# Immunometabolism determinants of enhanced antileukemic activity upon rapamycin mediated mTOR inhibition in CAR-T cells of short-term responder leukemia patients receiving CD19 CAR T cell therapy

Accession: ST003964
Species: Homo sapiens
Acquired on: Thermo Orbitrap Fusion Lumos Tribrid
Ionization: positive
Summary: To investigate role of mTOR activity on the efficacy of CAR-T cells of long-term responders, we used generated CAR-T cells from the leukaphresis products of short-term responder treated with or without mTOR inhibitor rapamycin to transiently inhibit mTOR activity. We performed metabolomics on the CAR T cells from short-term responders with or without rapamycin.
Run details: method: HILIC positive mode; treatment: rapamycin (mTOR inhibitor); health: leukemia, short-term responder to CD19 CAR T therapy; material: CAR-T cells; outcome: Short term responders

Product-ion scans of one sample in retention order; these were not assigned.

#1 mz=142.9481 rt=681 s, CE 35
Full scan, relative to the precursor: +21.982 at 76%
42.034|14 43.018|36 49.077|3 61.028|100

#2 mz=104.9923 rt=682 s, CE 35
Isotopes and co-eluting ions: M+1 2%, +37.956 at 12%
44.049|15 64.016|100 88.075|10 93.911|9

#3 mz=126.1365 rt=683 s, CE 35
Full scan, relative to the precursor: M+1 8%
48.057|58 62.088|100 88.018|61 109.076|59

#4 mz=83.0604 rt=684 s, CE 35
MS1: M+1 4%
42.034|100

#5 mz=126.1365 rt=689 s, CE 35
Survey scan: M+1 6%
53.071|51 55.987|62 62.088|100 72.090|71

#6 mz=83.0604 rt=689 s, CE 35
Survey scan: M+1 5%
42.034|100

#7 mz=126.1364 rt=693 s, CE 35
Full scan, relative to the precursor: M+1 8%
98.013|95 108.044|100 111.087|89

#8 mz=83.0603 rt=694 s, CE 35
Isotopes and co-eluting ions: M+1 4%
42.034|100

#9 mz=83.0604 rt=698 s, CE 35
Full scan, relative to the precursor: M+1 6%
42.034|100

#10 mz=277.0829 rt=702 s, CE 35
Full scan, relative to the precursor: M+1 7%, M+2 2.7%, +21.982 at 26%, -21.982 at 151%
59.965|42 120.002|43 130.978|40 147.113|100 157.133|70 169.095|66
254.234|39 277.083|81

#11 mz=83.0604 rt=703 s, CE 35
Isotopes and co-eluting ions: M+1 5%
42.034|100

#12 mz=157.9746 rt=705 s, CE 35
55.054|15 57.070|15 58.065|100 111.078|11
